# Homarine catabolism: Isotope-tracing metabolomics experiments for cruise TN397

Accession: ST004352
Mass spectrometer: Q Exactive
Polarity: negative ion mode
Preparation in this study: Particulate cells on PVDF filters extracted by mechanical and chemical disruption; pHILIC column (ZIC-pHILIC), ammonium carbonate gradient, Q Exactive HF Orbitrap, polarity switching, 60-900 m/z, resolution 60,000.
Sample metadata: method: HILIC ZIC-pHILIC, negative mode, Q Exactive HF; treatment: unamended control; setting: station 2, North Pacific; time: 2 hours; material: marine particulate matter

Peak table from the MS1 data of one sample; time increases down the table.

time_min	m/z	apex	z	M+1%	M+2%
22.61	160.0621	1.2e5	-	-	-
22.61	117.0195	1.2e5	-	-	-
22.61	214.0813	1.1e5	-	-	-
22.61	177.0411	9.7e4	-	-	-
22.61	162.0301	8.8e4	-	-	-
22.61	115.0291	8.6e4	-	-	-
22.61	93.0447	8.0e4	-	-	-
22.61	99.0552	7.9e4	-	-	-
22.61	203.0570	7.5e4	-	-	-
22.61	136.0142	7.1e4	-	-	-
22.61	121.0590	6.6e4	-	-	-
22.61	146.0463	6.4e4	-	-	-
22.61	225.0890	5.6e4	-	-	-
22.61	124.0394	5.6e4	-	-	-
22.61	217.0726	5.3e4	-	-	-
22.63	158.0156	4.3e4	-	-	-
22.63	92.9588	4.1e4	-	-	-
22.64	93.0334	2.9e5	-	-	-
22.64	148.0619	6.5e4	-	-	-
22.64	114.0550	4.3e4	-	-	-
22.64	117.0031	4.0e4	-	-	-
22.66	124.0587	6.3e4	-	-	-
22.68	211.9119	5.1e4	-	-	-
22.69	92.0494	1.6e5	-	-	-
22.71	94.0116	5.2e4	-	-	-
22.72	177.0775	2.1e5	-	-	-
22.72	123.0189	1.8e5	-	-	-
22.72	204.0886	8.7e4	-	-	-
22.72	174.0413	6.8e4	-	-	-
22.72	84.0443	6.3e4	-	-	-
22.72	92.0130	6.0e4	-	-	-
22.72	143.0453	5.4e4	-	-	-
22.74	73.0157	4.5e5	-	-	-
22.74	150.0664	4.5e5	1	8	-
22.74	175.0618	3.7e5	-	-	-
22.74	140.0455	2.9e5	-	-	-
22.74	187.0619	2.5e5	-	-	-
22.74	160.0508	2.3e5	-	-	-
22.74	138.0299	2.0e5	-	-	-
22.74	127.0502	1.8e5	-	-	-
22.74	135.0553	1.5e5	-	-	-
22.74	100.0029	1.3e5	-	-	-
22.74	61.0359	1.2e5	-	-	-
22.74	188.0572	1.1e5	-	-	-
22.74	119.0604	1.1e5	-	-	-
22.74	115.0138	9.6e4	-	-	-
22.74	176.0459	9.5e4	-	-	-
22.74	164.0822	9.2e4	-	-	-
22.74	158.0351	9.1e4	-	-	-
22.74	149.0541	8.5e4	-	-	-
22.74	185.0462	8.4e4	-	-	-
22.74	69.0163	8.4e4	-	-	-
22.74	158.0715	8.0e4	-	-	-
22.74	123.0302	7.8e4	-	-	-
22.74	180.0772	7.7e4	-	-	-
22.74	165.0408	7.1e4	-	-	-
22.74	176.0823	6.6e4	-	-	-
22.74	158.0545	5.8e4	-	-	-
22.74	126.0663	5.5e4	-	-	-
22.74	181.0725	5.1e4	-	-	-
22.74	189.0412	4.9e4	-	-	-
22.75	99.0188	5.0e5	-	-	-
22.75	125.0346	4.1e5	-	-	-
22.75	61.0173	4.1e5	-	-	-
22.75	161.0460	2.5e5	-	-	-
22.75	139.0503	2.1e5	-	-	-
22.75	166.0614	2.1e5	-	-	-
22.75	146.0351	2.1e5	-	-	-
22.75	179.0568	1.4e5	-	-	-
22.75	117.0197	1.3e5	-	-	-
22.75	184.0622	9.9e4	-	-	-
22.75	97.0032	9.3e4	-	-	-
22.75	172.0509	8.8e4	-	-	-
22.75	125.0710	6.0e4	-	-	-
22.75	153.0661	4.7e4	-	-	-
22.77	151.0504	1.5e5	-	-	-
22.77	83.9930	8.4e4	-	-	-
22.77	132.0387	5.2e4	-	-	-
22.77	119.0478	4.8e4	-	-	-
22.81	115.0057	6.7e4	-	-	-
22.83	111.0189	3.6e5	-	-	-
22.83	94.0286	2.8e5	-	-	-
22.83	113.0345	2.7e5	-	-	-
22.83	89.0133	2.6e5	-	-	-
22.83	133.0397	2.2e5	-	-	-
22.83	164.0457	2.0e5	-	-	-
22.83	173.0461	2.0e5	-	-	-
22.83	120.0192	1.9e5	-	-	-
22.83	117.0195	1.4e5	-	-	-
22.83	147.0303	1.3e5	-	-	-
22.83	129.0296	1.3e5	-	-	-
22.83	146.0544	8.8e4	-	-	-
22.83	205.0727	8.2e4	-	-	-
22.83	127.0139	8.1e4	-	-	-
22.83	103.0290	6.0e4	-	-	-
22.83	102.0185	5.5e4	-	-	-
22.83	168.0771	5.3e4	-	-	-
22.83	220.0835	4.6e4	-	-	-
22.83	135.0383	4.5e4	-	-	-
22.83	176.0653	4.3e4	-	-	-
22.83	241.0843	4.2e4	-	-	-
22.85	98.0348	1.9e5	-	-	-
22.85	133.9841	1.7e5	-	-	-
22.85	72.0079	1.6e5	-	-	-
22.85	135.0302	1.6e5	-	-	-
22.85	193.0726	1.3e5	-	-	-
22.85	213.0737	9.1e4	-	-	-
22.85	155.0453	7.4e4	-	-	-
22.85	156.0406	6.7e4	-	-	-
22.85	155.0355	6.6e4	-	-	-
22.85	244.0842	4.5e4	-	-	-
22.85	110.0368	4.5e4	-	-	-
22.85	121.0590	4.4e4	-	-	-
22.85	96.0318	4.3e4	-	-	-
22.86	141.0296	9.2e4	-	-	-
22.86	61.0368	5.9e4	-	-	-
22.86	80.0242	5.9e4	-	-	-
22.88	110.0236	1.7e5	-	-	-
22.88	92.0130	7.6e4	-	-	-
22.88	167.0567	7.5e4	-	-	-
22.88	182.0565	6.2e4	-	-	-
22.88	139.0616	4.3e4	-	-	-
22.89	114.0549	4.3e4	-	-	-
22.91	61.0087	1.6e5	-	-	-
22.91	117.0197	1.5e5	-	-	-
22.91	108.0444	7.7e4	-	-	-
22.91	147.0555	6.4e4	-	-	-
22.91	124.0142	4.6e4	-	-	-
22.92	119.0240	3.5e5	-	-	-
22.92	116.0243	3.3e5	-	-	-
22.92	137.0346	3.3e5	-	-	-
22.92	112.0393	1.5e5	-	-	-
22.92	200.0573	1.1e5	-	-	-
22.92	149.0347	9.2e4	-	-	-
22.92	217.0727	8.3e4	-	-	-
22.92	169.0512	7.5e4	-	-	-
22.92	144.0194	6.5e4	-	-	-
22.92	207.0882	5.6e4	-	-	-
22.92	109.0033	5.5e4	-	-	-
22.92	218.0680	5.2e4	-	-	-
22.92	181.0725	4.6e4	-	-	-
22.92	207.9528	4.3e4	-	-	-
22.92	226.8992	4.0e4	-	-	-
22.94	61.0270	8.8e4	-	-	-
22.94	61.0104	4.7e4	-	-	-
22.95	250.9222	4.7e4	-	-	-
22.97	61.0024	1.3e5	-	-	-
22.97	61.9982	8.6e4	-	-	-
22.97	168.0407	7.3e4	-	-	-
22.97	192.0772	7.3e4	-	-	-
22.97	108.0273	4.0e4	-	-	-
23.02	92.9588	4.7e4	-	-	-
23.02	117.0910	4.1e4	-	-	-
23.03	256.9466	4.0e4	-	-	-
23.05	227.0574	4.5e4	-	-	-
23.16	96.9589	3.0e5	-	-	-
23.16	207.9530	4.7e4	-	-	-
23.16	193.9726	4.7e4	-	-	-
23.19	61.0269	7.3e4	-	-	-
23.20	122.0348	2.2e5	-	-	-
23.22	137.9397	4.3e4	-	-	-
23.30	61.0368	4.0e4	-	-	-
23.33	164.9387	4.0e4	-	-	-
23.37	96.9589	2.9e5	-	-	-
23.37	208.9494	5.4e4	-	-	-
23.39	263.9120	6.1e4	-	-	-
23.39	143.0453	4.2e4	-	-	-
23.40	76.9868	3.7e5	-	-	-
23.42	152.9827	4.0e4	-	-	-
23.44	214.0814	7.8e4	-	-	-
23.45	90.0086	1.1e5	-	-	-
23.45	137.0540	4.3e4	-	-	-
23.45	68.0242	4.2e4	-	-	-
23.47	94.9919	2.8e5	-	-	-
23.51	76.9688	5.6e4	-	-	-
23.53	116.9274	2.6e5	-	-	-
23.53	264.9111	4.4e4	-	-	-
23.53	116.0787	4.1e4	-	-	-
23.54	61.0086	1.0e5	-	-	-
23.62	101.0597	2.4e5	-	-	-
23.65	148.9610	4.3e5	-	-	-
23.65	132.0557	4.2e5	-	-	-
23.67	61.0174	2.9e5	-	-	-
23.68	61.0020	1.3e5	-	-	-
23.68	135.9817	5.6e4	-	-	-
23.70	120.0193	1.0e5	-	-	-
23.71	107.0239	4.4e5	-	-	-
23.73	133.0590	4.9e4	-	-	-
23.74	227.0575	4.7e4	-	-	-
23.74	143.0704	4.3e4	-	-	-
23.74	164.9386	4.2e4	-	-	-
23.79	107.0239	4.9e5	-	-	-
23.79	215.0095	4.2e4	-	-	-
23.81	87.0076	2.8e5	-	-	-
23.81	107.0433	1.4e5	-	-	-
23.82	138.0663	1.4e5	-	-	-
23.82	214.0810	7.2e4	-	-	-
23.84	132.0557	4.7e5	-	-	-
23.85	99.0188	4.7e5	-	-	-
23.85	190.0616	6.7e4	-	-	-
